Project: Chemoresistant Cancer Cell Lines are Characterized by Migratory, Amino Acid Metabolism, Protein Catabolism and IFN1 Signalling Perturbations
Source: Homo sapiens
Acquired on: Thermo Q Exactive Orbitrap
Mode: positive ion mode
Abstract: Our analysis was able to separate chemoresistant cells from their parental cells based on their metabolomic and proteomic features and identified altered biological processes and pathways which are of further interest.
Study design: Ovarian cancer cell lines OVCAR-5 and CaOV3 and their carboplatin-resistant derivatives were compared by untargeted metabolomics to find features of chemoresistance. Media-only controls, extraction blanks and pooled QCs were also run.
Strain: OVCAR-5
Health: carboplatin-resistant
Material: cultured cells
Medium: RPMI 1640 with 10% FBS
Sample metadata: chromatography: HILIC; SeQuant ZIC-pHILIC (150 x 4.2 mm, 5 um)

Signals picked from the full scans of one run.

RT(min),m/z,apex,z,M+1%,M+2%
15.13,316.776,1.0e7,-,-,-
15.13,312.782,8.9e6,-,-,-
15.13,200.859,6.0e6,-,-,-
15.13,488.656,3.9e6,-,-,-
15.15,196.865,1.8e7,-,-,-
15.15,256.821,1.4e7,-,-,-
15.15,432.694,6.7e6,-,-,-
15.15,192.138,5.2e6,1,15,-
15.16,351.250,2.4e7,2,44,-
15.16,430.697,7.1e6,-,-,-
15.16,490.653,4.2e6,-,-,-
15.18,212.043,4.5e6,-,-,-
15.18,434.691,3.7e6,-,-,-
15.25,146.118,8.5e6,1,8,-
15.27,257.949,3.5e6,-,-,-
15.28,130.159,1.0e7,1,8,-
15.28,122.081,6.7e6,1,6,-
15.28,134.045,5.9e6,-,-,-
15.28,178.009,4.6e6,-,-,-
15.31,133.061,7.3e6,-,-,-
15.40,397.165,4.9e6,1,19,-
15.48,296.813,6.2e6,-,-,-
15.50,236.858,9.7e6,-,-,-
15.50,180.896,8.6e6,-,-,-
15.50,294.816,5.3e6,-,-,-
15.51,238.855,1.0e7,-,-,-
15.51,362.785,3.7e6,-,-,-
15.53,178.899,1.3e7,-,-,-
15.54,302.829,9.0e6,-,-,-
15.54,304.826,8.5e6,-,-,-
15.54,122.938,3.6e6,-,-,-
15.56,244.871,1.2e7,-,-,-
15.56,120.941,1.1e7,-,-,-
15.56,284.863,9.5e6,-,-,-
15.56,249.157,7.9e6,1,14,-
15.56,246.868,7.0e6,-,-,-
15.57,186.912,1.3e7,-,-,-
15.57,350.835,6.7e6,-,-,-
15.57,286.860,6.1e6,-,-,-
15.57,328.853,5.4e6,-,-,-
15.57,188.909,4.9e6,-,-,-
15.57,474.836,4.6e6,-,-,-
15.57,352.832,4.5e6,-,-,-
15.57,330.850,3.8e6,-,-,-
15.57,558.817,3.6e6,-,-,-
15.59,226.905,1.9e7,-,-,-
15.59,270.894,1.0e7,-,-,-
15.59,332.869,8.6e6,-,-,-
15.59,228.902,5.9e6,-,-,-
15.59,332.895,4.6e6,-,-,-
15.59,416.877,4.3e6,-,-,-
15.60,292.876,2.2e7,1,3,33
15.60,500.860,9.3e6,1,6,33
15.60,354.877,9.0e6,-,-,-
15.60,398.840,8.1e6,-,-,-
15.60,438.859,6.0e6,-,-,-
15.60,522.842,5.7e6,-,-,-
15.60,376.858,5.7e6,-,-,-
15.60,584.842,5.6e6,-,-,-
15.60,606.824,5.5e6,-,-,-
15.60,668.824,5.4e6,-,-,-
15.60,690.805,4.5e6,1,12,37
15.60,460.841,3.9e6,-,-,-
15.60,836.788,3.6e6,1,20,41
15.62,774.788,3.9e6,1,19,41
15.66,259.025,4.5e6,1,11,43
15.71,475.326,2.4e7,-,-,-
15.71,176.103,6.3e6,1,6,-
15.71,676.810,5.0e6,-,-,-
15.72,340.882,3.2e7,1,5,-
15.72,570.847,1.1e7,-,-,-
15.72,106.972,1.0e7,-,-,-
15.72,358.893,4.4e6,-,-,-
15.72,592.833,4.1e6,-,-,-
15.72,747.830,4.0e6,1,28,-
15.75,362.241,6.9e6,-,-,-
15.75,129.957,4.9e6,-,-,-
15.77,526.884,3.6e7,-,-,-
15.77,508.847,5.5e6,-,-,-
15.78,208.938,4.1e6,-,-,-
15.80,822.794,5.1e6,1,18,-
15.81,716.829,2.0e7,1,12,-
15.81,1136.742,8.7e6,1,20,12
15.81,1052.760,7.6e6,-,-,-
15.81,842.802,5.4e6,1,16,-
15.81,758.820,4.8e6,-,-,-
15.83,738.811,6.7e6,-,-,-
15.84,380.900,3.5e7,-,-,-
15.84,632.847,2.1e7,-,-,-
15.84,789.821,3.7e6,-,-,-
15.86,296.918,4.2e7,-,-,-
15.86,402.882,1.8e7,-,-,-
15.86,274.935,1.2e7,-,-,-
15.86,654.829,9.7e6,1,10,-
15.87,424.864,1.0e7,-,-,-
15.87,862.811,8.9e6,-,-,-
15.87,674.838,4.0e6,-,-,-
15.89,552.809,4.5e6,-,-,-
15.90,128.954,3.5e8,-,-,-
15.90,168.946,9.3e7,-,-,-
15.90,234.918,8.7e7,-,-,-
15.90,274.910,5.3e7,-,-,-
15.90,318.900,4.2e7,-,-,-
15.90,800.812,1.8e7,-,-,-
15.90,380.875,1.7e7,1,6,-
15.90,778.829,1.5e7,-,-,-
15.90,968.776,9.6e6,-,-,-
15.90,1030.777,8.3e6,-,-,-
15.90,906.776,4.2e6,1,22,-
15.92,548.866,2.2e7,-,-,-
15.92,694.847,1.9e7,-,-,-
15.92,446.845,1.3e7,-,-,-
15.92,946.794,8.5e6,-,-,-
15.92,1220.725,6.5e6,-,-,-
15.92,152.948,3.8e6,-,-,-
15.93,610.865,1.9e7,1,12,-
15.93,476.329,6.5e6,-,-,-
15.95,212.936,1.4e7,-,-,-
15.95,705.839,3.9e6,-,-,-
15.95,831.812,3.6e6,1,25,-
15.96,358.918,1.7e7,-,-,-
15.96,486.866,1.5e7,-,-,-
15.96,442.901,1.2e7,-,-,-
15.98,464.883,2.0e7,-,-,-
15.98,252.928,1.7e7,-,-,-
15.98,1114.760,6.3e6,-,-,-
16.04,884.794,1.4e7,-,-,-
16.19,668.824,4.1e6,-,-,-
16.21,584.842,4.4e6,-,-,-
16.21,270.894,3.8e6,-,-,-
16.22,142.948,1.4e7,-,-,-
16.22,226.904,1.0e7,-,-,-
16.22,752.805,3.6e6,-,-,-
16.24,164.930,1.8e7,-,-,-
16.24,266.897,5.5e6,-,-,-
16.24,500.860,3.8e6,-,-,-
16.25,186.912,1.3e7,-,-,-
16.67,156.077,2.9e7,1,7,-
16.83,145.985,1.5e7,-,-,-
16.83,413.778,3.8e6,-,-,-
16.90,121.966,5.3e6,-,-,-
16.92,147.984,7.1e6,-,-,-
16.95,337.172,4.5e6,1,18,-
16.96,105.954,7.9e6,-,-,-
17.02,144.982,3.3e8,-,-,-
17.02,233.915,8.2e7,-,-,-
17.02,235.913,7.3e7,-,-,-
17.02,227.175,4.8e7,-,-,-
17.02,324.845,2.3e7,1,7,49
17.02,103.955,1.7e7,-,-,-
17.02,192.888,5.1e6,-,-,-
17.02,194.886,4.6e6,-,-,-
17.04,146.980,1.5e8,-,-,-
17.09,322.847,1.7e7,-,-,-
17.09,237.911,1.6e7,1,7,-
17.09,236.917,3.8e6,-,-,-
17.21,203.053,5.9e7,-,-,-
17.21,234.077,2.3e7,1,9,5
17.21,184.073,1.5e7,-,-,-
17.21,242.642,9.8e6,1,8,-
17.25,204.056,4.4e6,1,23,-
17.25,383.116,4.0e6,1,15,-
17.27,307.083,1.8e7,2,23,-
17.27,613.159,1.2e7,1,29,16
17.27,244.079,7.7e6,-,-,-
17.27,213.099,6.5e6,1,13,-
17.27,214.091,3.8e6,-,-,-
17.33,212.095,8.1e7,-,-,-
17.36,341.262,9.4e6,1,5,-
17.41,104.107,1.7e7,-,-,-
17.41,470.370,9.4e6,-,-,-
17.41,228.179,6.7e6,-,-,-
17.62,337.172,3.6e6,1,17,-
17.73,176.092,6.3e6,-,-,-
17.74,340.259,9.2e7,2,43,-
17.74,453.344,4.4e7,1,27,-
17.74,194.102,2.0e7,-,-,-
17.74,304.161,1.2e7,1,15,-
17.94,679.511,1.0e7,-,-,-
18.26,188.176,9.3e6,-,-,-
18.37,680.514,4.6e6,-,-,-
18.43,160.901,4.3e6,-,-,-
18.46,131.118,1.7e7,-,-,-
18.75,230.990,4.0e6,1,7,-
18.75,96.928,3.7e6,-,-,-
18.79,250.051,1.4e7,1,8,-
18.79,717.467,3.7e6,-,-,-
18.87,491.300,7.8e6,-,-,-
18.87,359.739,4.0e6,-,-,-
18.90,338.832,4.4e6,-,-,-
18.92,178.873,1.3e7,1,2,-
18.93,94.930,2.3e7,-,-,-
18.93,232.842,4.9e6,-,-,-
18.95,276.831,6.2e6,-,-,-
18.98,176.875,5.9e7,1,2,-
18.99,359.237,8.2e6,1,19,-
18.99,376.788,5.1e6,-,-,-
19.01,96.928,3.8e6,-,-,-
19.02,314.787,4.9e6,-,-,-
19.85,144.987,3.8e6,-,-,-
19.97,373.233,1.0e7,-,-,-
20.23,322.077,4.0e6,1,13,-
20.46,175.144,5.7e6,1,8,-
20.66,203.150,2.2e7,1,9,5
20.82,189.160,1.9e7,1,10,-
21.18,133.097,9.3e7,1,5,1
21.19,116.071,4.3e7,1,7,-
21.19,115.087,1.1e7,1,7,-
21.21,246.181,4.3e6,1,11,-
21.93,147.113,4.8e7,1,7,-
21.93,130.086,1.0e7,1,7,-
22.73,137.071,3.1e7,-,-,-
23.16,175.103,3.8e6,1,4,-
23.17,158.093,3.5e6,-,-,-
23.20,175.119,5.1e8,1,6,-
23.20,219.109,8.8e6,1,8,-
23.20,349.230,4.1e6,-,-,-
23.22,185.127,6.7e6,-,-,-
23.22,176.116,5.5e6,-,-,-
23.28,386.207,5.8e6,-,-,-
27.02,413.778,6.3e6,-,-,-
27.02,415.776,4.3e6,1,9,27
27.03,130.967,1.6e7,1,4,46
27.05,212.095,1.4e8,1,7,4
27.08,308.091,7.3e6,1,11,3
27.17,288.253,1.1e7,-,-,-
27.17,276.196,1.0e7,-,-,-
27.19,279.159,4.7e6,-,-,-
27.22,341.262,3.0e7,-,-,-
27.26,340.259,3.0e8,2,40,-
27.29,341.764,5.5e6,-,-,-
27.40,453.344,5.7e8,-,-,-
27.40,470.370,2.1e8,1,29,-
27.40,697.541,2.5e7,-,-,-
27.40,455.349,2.5e7,1,12,-
27.40,498.401,5.7e6,-,-,-
27.40,383.217,4.5e6,1,24,-
27.41,400.244,5.0e6,1,22,-
27.43,453.410,3.6e6,-,-,-
27.46,454.347,1.5e8,-,-,-
27.49,227.175,2.7e8,1,12,1
27.49,472.376,1.1e7,-,-,-
27.49,698.544,6.6e6,-,-,-
27.49,475.326,6.5e6,-,-,-
27.49,272.233,4.3e6,-,-,-
27.50,696.537,6.0e7,-,-,-
27.52,682.520,4.2e6,-,-,-
27.54,701.493,1.1e7,-,-,-
27.55,679.511,2.3e8,1,41,-
27.60,681.517,2.2e7,-,-,-
27.60,453.845,1.2e7,-,-,-
27.61,702.496,4.6e6,1,33,-
27.63,351.250,3.6e6,2,46,-
28.30,146.989,5.2e6,-,-,-
28.31,144.959,3.6e6,-,-,-
28.42,145.001,5.5e6,-,-,-
28.65,145.001,9.1e6,-,-,-
28.68,144.961,8.8e6,-,-,-
28.68,146.959,4.0e6,-,-,-
28.71,332.122,4.0e6,-,-,-
28.74,330.123,7.9e6,-,-,-
28.76,123.964,6.9e6,-,-,-
28.77,145.030,4.5e6,-,-,-
28.79,144.994,1.5e7,-,-,-
28.83,144.987,2.5e7,-,-,-
28.83,144.970,9.7e6,-,-,-
28.85,145.001,1.2e7,-,-,-
28.85,144.966,9.7e6,-,-,-
28.85,147.000,5.4e6,-,-,-
28.85,146.964,4.3e6,-,-,-
28.86,145.004,7.1e6,-,-,-
28.88,105.954,3.6e7,-,-,-
28.88,144.991,2.0e7,-,-,-
28.88,145.979,1.3e7,-,-,-
28.88,146.989,9.3e6,-,-,-
28.89,475.325,6.7e6,-,-,-
28.92,226.913,4.9e6,-,-,-
28.94,144.982,1.6e9,1,4,-
28.99,147.983,3.4e7,-,-,-
28.99,145.005,8.2e6,-,-,-
28.99,147.003,3.5e6,-,-,-
29.00,103.955,8.0e7,-,-,-
29.00,144.959,6.6e6,-,-,-
29.05,121.966,1.6e7,-,-,-
29.05,224.914,5.4e6,-,-,-
29.08,146.985,7.9e6,-,-,-
29.09,144.997,1.0e7,-,-,-
29.09,144.963,8.6e6,-,-,-
29.09,146.996,4.8e6,-,-,-
29.09,146.961,4.0e6,-,-,-
29.11,145.005,6.6e6,-,-,-
29.11,144.975,6.3e6,-,-,-
29.14,242.880,4.0e6,-,-,-
29.23,146.992,5.6e6,-,-,-
29.31,145.005,5.9e6,-,-,-
29.31,147.977,5.8e6,-,-,-
29.34,144.935,4.5e6,-,-,-
29.37,145.001,1.0e7,-,-,-
29.37,144.961,9.1e6,-,-,-
29.37,147.000,4.8e6,-,-,-
29.37,146.957,4.0e6,-,-,-
29.46,145.005,6.6e6,-,-,-
29.59,144.966,4.7e6,-,-,-
29.67,145.004,5.8e6,-,-,-
29.67,144.963,4.9e6,-,-,-
29.81,144.960,6.2e6,-,-,-
29.87,144.970,5.4e6,-,-,-
29.93,146.990,5.6e6,-,-,-
30.23,145.002,6.4e6,-,-,-
30.23,144.966,3.9e6,-,-,-
30.32,145.004,6.0e6,-,-,-
30.32,144.962,5.1e6,-,-,-
30.46,146.990,4.3e6,-,-,-
30.60,145.001,5.8e6,-,-,-
31.02,145.003,4.5e6,-,-,-
31.43,144.963,3.8e6,-,-,-
